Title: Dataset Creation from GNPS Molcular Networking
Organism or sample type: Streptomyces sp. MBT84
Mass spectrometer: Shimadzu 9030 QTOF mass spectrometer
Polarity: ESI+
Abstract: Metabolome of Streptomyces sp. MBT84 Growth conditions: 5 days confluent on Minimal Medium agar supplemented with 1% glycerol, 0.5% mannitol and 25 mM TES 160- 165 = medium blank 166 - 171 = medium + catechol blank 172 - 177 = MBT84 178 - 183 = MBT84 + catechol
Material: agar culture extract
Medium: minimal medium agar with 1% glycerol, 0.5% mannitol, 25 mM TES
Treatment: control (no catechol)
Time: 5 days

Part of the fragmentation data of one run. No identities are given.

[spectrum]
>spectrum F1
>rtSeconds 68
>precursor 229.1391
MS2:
• 101.0598 / 999
• 111.0441 / 959
• 129.0546 / 172
• 141.0912 / 31

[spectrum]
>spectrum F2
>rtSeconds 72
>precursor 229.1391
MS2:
• 101.0594 / 918
• 102.9669 / 45
• 111.0438 / 999
• 129.0551 / 193

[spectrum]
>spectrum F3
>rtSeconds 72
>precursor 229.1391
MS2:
• 101.0597 / 958
• 111.0440 / 999
• 129.0546 / 176
• 141.0927 / 26

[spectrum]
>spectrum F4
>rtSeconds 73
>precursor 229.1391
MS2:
• 101.0594 / 890
• 111.0440 / 999
• 115.0377 / 25
• 129.0545 / 126

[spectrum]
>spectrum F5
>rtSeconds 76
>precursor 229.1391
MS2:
• 101.0598 / 999
• 102.9641 / 27
• 111.0439 / 813
• 129.0550 / 142

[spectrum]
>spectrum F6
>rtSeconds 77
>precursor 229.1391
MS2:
• 101.0596 / 999
• 111.0440 / 957
• 129.0538 / 231
• 141.0908 / 30

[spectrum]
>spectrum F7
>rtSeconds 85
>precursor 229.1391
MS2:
• 101.0596 / 981
• 101.9659 / 53
• 111.0438 / 999
• 129.0541 / 219

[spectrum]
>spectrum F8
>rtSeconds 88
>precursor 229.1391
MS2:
• 101.0596 / 881
• 111.0443 / 999
• 115.0361 / 35
• 129.0549 / 178

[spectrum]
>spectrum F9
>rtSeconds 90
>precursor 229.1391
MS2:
• 101.0597 / 999
• 111.0439 / 961
• 115.0356 / 53
• 129.0551 / 128

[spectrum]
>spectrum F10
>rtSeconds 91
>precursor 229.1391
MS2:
• 101.0599 / 999
• 111.0441 / 964
• 115.0366 / 41
• 129.0530 / 157

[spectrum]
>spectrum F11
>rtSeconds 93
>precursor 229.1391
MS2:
• 101.0597 / 665
• 111.0440 / 999
• 115.0363 / 49
• 129.0547 / 176

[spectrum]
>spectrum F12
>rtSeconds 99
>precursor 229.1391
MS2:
• 101.0598 / 999
• 111.0443 / 888
• 115.0359 / 41
• 129.0546 / 155

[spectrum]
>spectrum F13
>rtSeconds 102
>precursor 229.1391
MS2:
• 101.0596 / 908
• 111.0441 / 999
• 123.0807 / 47
• 129.0547 / 127

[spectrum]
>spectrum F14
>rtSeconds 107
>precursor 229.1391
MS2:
• 101.0595 / 999
• 101.9658 / 45
• 111.0438 / 998
• 129.0550 / 178

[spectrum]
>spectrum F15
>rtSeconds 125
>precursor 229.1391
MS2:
• 101.0596 / 974
• 111.0439 / 999
• 115.0368 / 92
• 129.0545 / 197

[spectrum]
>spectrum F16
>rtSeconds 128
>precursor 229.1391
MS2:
• 101.0598 / 857
• 111.0440 / 999
• 129.0547 / 159

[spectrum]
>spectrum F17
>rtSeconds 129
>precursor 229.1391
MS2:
• 101.0595 / 950
• 111.0440 / 999
• 129.0543 / 167
• 141.0921 / 44

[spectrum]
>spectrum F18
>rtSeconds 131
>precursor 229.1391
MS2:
• 101.0597 / 862
• 111.0436 / 999
• 115.0357 / 55
• 129.0546 / 161

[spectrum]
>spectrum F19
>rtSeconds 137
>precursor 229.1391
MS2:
• 101.0594 / 999
• 111.0438 / 918
• 115.0364 / 458
• 129.0550 / 142

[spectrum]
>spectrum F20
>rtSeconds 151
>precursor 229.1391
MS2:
• 101.0599 / 999
• 111.0437 / 876
• 129.0551 / 118
• 141.0906 / 51

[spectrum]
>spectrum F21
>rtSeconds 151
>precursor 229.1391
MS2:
• 101.0597 / 999
• 111.0438 / 795
• 129.0546 / 177

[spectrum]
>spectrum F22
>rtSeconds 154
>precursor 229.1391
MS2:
• 101.0595 / 999
• 111.0437 / 935
• 123.0785 / 40
• 129.0546 / 210

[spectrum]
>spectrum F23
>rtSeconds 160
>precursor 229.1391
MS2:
• 100.9327 / 24
• 101.0597 / 785
• 111.0440 / 999
• 129.0544 / 108

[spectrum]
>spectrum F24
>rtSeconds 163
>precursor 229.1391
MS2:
• 101.0598 / 999
• 111.0438 / 985
• 129.0547 / 169
• 147.1193 / 26

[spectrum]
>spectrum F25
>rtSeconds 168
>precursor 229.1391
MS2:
• 101.0594 / 832
• 111.0442 / 999
• 123.0814 / 42
• 129.0544 / 170

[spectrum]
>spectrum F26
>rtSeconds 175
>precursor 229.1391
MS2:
• 101.0598 / 904
• 111.0437 / 999
• 129.0544 / 195
• 146.9756 / 45

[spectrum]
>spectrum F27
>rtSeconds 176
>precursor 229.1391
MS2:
• 101.0594 / 999
• 111.0440 / 862
• 129.0547 / 201
• 141.0921 / 30

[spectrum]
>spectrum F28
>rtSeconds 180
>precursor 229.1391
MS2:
• 101.0596 / 999
• 105.0696 / 33
• 111.0440 / 960
• 129.0543 / 136

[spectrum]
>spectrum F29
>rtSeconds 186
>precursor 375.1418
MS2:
• 357.1524 / 402
• 375.1442 / 999

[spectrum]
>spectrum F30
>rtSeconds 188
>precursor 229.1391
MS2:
• 101.0597 / 936
• 102.9677 / 35
• 111.0439 / 999
• 129.0549 / 181

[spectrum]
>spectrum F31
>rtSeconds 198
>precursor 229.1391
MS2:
• 101.0594 / 842
• 109.0651 / 41
• 111.0442 / 999
• 129.0541 / 103

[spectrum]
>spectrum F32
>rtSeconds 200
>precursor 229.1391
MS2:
• 101.0594 / 954
• 111.0440 / 999
• 129.0545 / 221
• 141.0903 / 55

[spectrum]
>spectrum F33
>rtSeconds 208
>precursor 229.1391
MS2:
• 101.0596 / 919
• 111.0441 / 999
• 123.0823 / 54
• 129.0538 / 226

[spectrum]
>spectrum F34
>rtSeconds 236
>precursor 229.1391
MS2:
• 101.0597 / 905
• 111.0437 / 999
• 129.0545 / 267

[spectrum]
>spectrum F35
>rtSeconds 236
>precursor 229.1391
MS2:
• 101.0595 / 999
• 111.0443 / 975
• 129.0533 / 186
• 141.0894 / 44

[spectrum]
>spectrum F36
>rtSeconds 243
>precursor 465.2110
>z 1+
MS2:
• 419.2062 / 211
• 437.2190 / 54
• 438.2030 / 124
• 465.2113 / 999

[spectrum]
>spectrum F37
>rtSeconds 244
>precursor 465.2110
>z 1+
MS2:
• 419.2063 / 185
• 437.2165 / 35
• 438.2000 / 109
• 465.2111 / 999

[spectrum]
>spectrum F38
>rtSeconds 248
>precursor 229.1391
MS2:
• 101.0596 / 999
• 111.0439 / 983
• 129.0549 / 111

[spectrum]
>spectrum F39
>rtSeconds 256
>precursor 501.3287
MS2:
• 100.1125 / 23
• 210.1490 / 229
• 214.1647 / 35
• 226.1911 / 26
• 227.1745 / 33
• 228.1604 / 41
• 230.1341 / 34
• 255.1704 / 80
• 255.2445 / 24
• 272.1964 / 200
• 326.2057 / 25
• 337.2125 / 187
• 354.2395 / 101
• 382.2360 / 177
• 412.3185 / 30
• 454.3156 / 48
• 473.3364 / 18
• 501.3279 / 999

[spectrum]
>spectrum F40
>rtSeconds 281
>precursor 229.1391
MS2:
• 101.0596 / 999
• 111.0444 / 947
• 129.0555 / 161
• 201.0527 / 52
• 229.1413 / 105

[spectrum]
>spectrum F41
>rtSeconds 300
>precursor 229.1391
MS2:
• 101.0597 / 999
• 102.9667 / 53
• 111.0440 / 956
• 129.0545 / 155

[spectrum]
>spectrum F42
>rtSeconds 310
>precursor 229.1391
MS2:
• 101.0594 / 932
• 111.0437 / 999
• 129.0548 / 190

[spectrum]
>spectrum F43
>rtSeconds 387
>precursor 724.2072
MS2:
• 111.0432 / 70
• 492.1098 / 95
• 516.1113 / 69
• 534.1199 / 179
• 560.1320 / 25
• 578.1471 / 71
• 596.1579 / 22
• 644.1590 / 55
• 664.1817 / 31
• 683.1686 / 17
• 688.1829 / 75
• 706.1949 / 999
• 724.2059 / 784

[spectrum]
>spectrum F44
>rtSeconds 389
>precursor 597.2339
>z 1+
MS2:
• 115.0742 / 19
• 347.0942 / 10
• 365.1009 / 18
• 379.1140 / 14
• 391.1224 / 15
• 421.1270 / 9
• 447.1469 / 16
• 465.1544 / 31
• 483.1642 / 229
• 533.1767 / 20
• 535.1629 / 16
• 537.1771 / 22
• 561.1744 / 70
• 579.1885 / 63
• 579.2200 / 27
• 597.2333 / 999

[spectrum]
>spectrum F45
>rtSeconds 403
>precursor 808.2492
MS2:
• 138.0216 / 47
• 212.0582 / 359
• 230.0682 / 57
• 594.1672 / 21
• 618.1640 / 31
• 636.1720 / 160
• 662.1867 / 48
• 680.2010 / 49
• 698.2103 / 93
• 772.2237 / 61
• 790.2392 / 238
• 808.2487 / 999

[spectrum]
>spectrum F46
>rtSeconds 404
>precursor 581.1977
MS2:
• 111.0441 / 145
• 349.1043 / 44
• 373.1054 / 84
• 389.1034 / 32
• 391.1150 / 43
• 399.1242 / 31
• 417.1310 / 72
• 435.1441 / 112
• 483.1426 / 36
• 519.1648 / 48
• 535.1889 / 138
• 545.1821 / 584
• 563.1897 / 999
• 581.1963 / 612

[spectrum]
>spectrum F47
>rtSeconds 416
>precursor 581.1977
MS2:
• 111.0434 / 36
• 112.0475 / 24
• 347.0889 / 23
• 389.0664 / 52
• 391.1075 / 49
• 409.1205 / 41
• 435.1394 / 49
• 459.1315 / 21
• 501.1523 / 41
• 519.1577 / 23
• 521.1715 / 80
• 534.1888 / 19
• 535.1871 / 251
• 545.1820 / 53
• 563.1852 / 510
• 581.1927 / 999

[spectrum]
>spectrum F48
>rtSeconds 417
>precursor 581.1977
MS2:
• 111.0430 / 44
• 389.0645 / 77
• 391.1116 / 36
• 417.1292 / 30
• 433.1342 / 21
• 435.1457 / 69
• 467.1320 / 50
• 521.1705 / 90
• 533.1782 / 37
• 534.1774 / 35
• 535.1864 / 170
• 545.1827 / 154
• 563.1855 / 448
• 581.1921 / 999

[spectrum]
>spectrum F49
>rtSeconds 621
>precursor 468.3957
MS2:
• 133.0854 / 189
• 177.1114 / 112
• 195.1233 / 49
• 239.1487 / 28
• 283.1746 / 568
• 311.2942 / 155
• 328.3227 / 218
• 368.3527 / 999
• 412.3764 / 28

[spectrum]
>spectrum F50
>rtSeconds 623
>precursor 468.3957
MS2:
• 133.0855 / 347
• 177.1118 / 242
• 195.1225 / 45
• 221.1389 / 23
• 239.1488 / 60
• 283.1751 / 999
• 311.2947 / 141
• 328.3198 / 135
• 368.3527 / 734
• 412.3791 / 29

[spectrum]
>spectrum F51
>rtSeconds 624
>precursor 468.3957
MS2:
• 133.0856 / 400
• 151.0956 / 11
• 177.1116 / 257
• 195.1229 / 64
• 221.1387 / 22
• 239.1493 / 52
• 265.1673 / 17
• 283.1751 / 999
• 311.2944 / 125
• 328.3209 / 112
• 368.3528 / 623
• 412.3795 / 48

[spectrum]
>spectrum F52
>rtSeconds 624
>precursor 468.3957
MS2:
• 133.0856 / 389
• 177.1116 / 262
• 195.1231 / 69
• 221.1394 / 23
• 239.1492 / 73
• 265.1663 / 11
• 283.1748 / 999
• 311.2954 / 81
• 328.3208 / 70
• 368.3520 / 341
• 412.3792 / 12
• 451.3654 / 13

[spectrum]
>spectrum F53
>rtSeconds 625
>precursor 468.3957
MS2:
• 133.0856 / 396
• 177.1118 / 259
• 195.1227 / 63
• 221.1385 / 35
• 239.1496 / 57
• 265.1644 / 11
• 283.1748 / 999
• 311.2950 / 52
• 328.3204 / 56
• 368.3521 / 254
• 412.3802 / 15
• 468.3921 / 16

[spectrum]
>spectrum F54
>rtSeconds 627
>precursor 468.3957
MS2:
• 133.0855 / 353
• 177.1117 / 286
• 195.1227 / 66
• 221.1378 / 21
• 239.1488 / 42
• 283.1751 / 999
• 311.2946 / 23
• 328.3224 / 25
• 368.3527 / 119

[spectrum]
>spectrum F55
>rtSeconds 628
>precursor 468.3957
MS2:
• 133.0856 / 398
• 177.1120 / 258
• 195.1228 / 60
• 221.1375 / 28
• 239.1494 / 60
• 265.1650 / 11
• 283.1750 / 999
• 311.2951 / 20
• 328.3215 / 15
• 368.3535 / 62
• 451.3647 / 13

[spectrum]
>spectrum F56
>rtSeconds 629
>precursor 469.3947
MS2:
• 133.0852 / 432
• 134.0886 / 164
• 177.1123 / 270
• 178.1159 / 150
• 195.1231 / 68
• 196.1245 / 73
• 239.1505 / 71
• 283.1750 / 792
• 284.1789 / 999
• 369.3581 / 129
• 469.4000 / 49

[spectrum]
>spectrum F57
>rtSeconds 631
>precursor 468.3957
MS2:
• 133.0857 / 340
• 177.1119 / 256
• 195.1229 / 53
• 221.1373 / 18
• 239.1488 / 50
• 265.1669 / 11
• 283.1752 / 999
• 311.2953 / 10
• 328.3210 / 14
• 368.3523 / 65
• 451.3663 / 12

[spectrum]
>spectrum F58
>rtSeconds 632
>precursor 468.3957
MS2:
• 133.0857 / 442
• 177.1118 / 254
• 195.1225 / 67
• 221.1403 / 21
• 239.1497 / 70
• 265.1639 / 12
• 283.1752 / 999
• 311.2957 / 26
• 328.3206 / 40
• 368.3523 / 123
• 412.3773 / 14
• 427.2214 / 29
• 451.3668 / 14

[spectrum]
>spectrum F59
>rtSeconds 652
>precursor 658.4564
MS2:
• 133.0858 / 146
• 177.1121 / 89
• 221.1382 / 46
• 265.1657 / 39
• 309.1924 / 44
• 353.2172 / 23
• 371.2339 / 18
• 415.2545 / 45
• 459.2802 / 999
• 545.0810 / 28
• 617.0943 / 33
• 641.4823 / 69

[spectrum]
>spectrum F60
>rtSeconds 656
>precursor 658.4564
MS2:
• 133.0854 / 86
• 177.1118 / 114
• 221.1379 / 70
• 265.1639 / 44
• 309.1900 / 40
• 353.2177 / 42
• 371.2265 / 37
• 415.2539 / 41
• 459.2797 / 999
• 641.4824 / 78

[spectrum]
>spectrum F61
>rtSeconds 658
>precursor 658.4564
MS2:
• 133.0854 / 121
• 177.1118 / 147
• 221.1372 / 69
• 265.1651 / 53
• 309.1880 / 16
• 327.2058 / 13
• 353.2176 / 28
• 371.2296 / 42
• 415.2539 / 36
• 459.2797 / 999
• 641.4841 / 85

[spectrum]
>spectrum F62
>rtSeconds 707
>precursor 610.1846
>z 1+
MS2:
• 147.0676 / 10
• 221.0840 / 152
• 239.0943 / 11
• 266.9977 / 20
• 281.0512 / 127
• 355.0702 / 999
• 371.1013 / 49
• 400.9854 / 22
• 415.0353 / 51
• 489.0548 / 39
• 577.1242 / 27
• 610.1837 / 396

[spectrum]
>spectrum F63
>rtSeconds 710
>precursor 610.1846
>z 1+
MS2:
• 221.0839 / 144
• 267.0001 / 25
• 281.0508 / 128
• 299.0626 / 13
• 355.0700 / 999
• 371.1014 / 55
• 400.9862 / 13
• 415.0362 / 42
• 489.0571 / 26
• 577.1215 / 18
• 610.1837 / 388
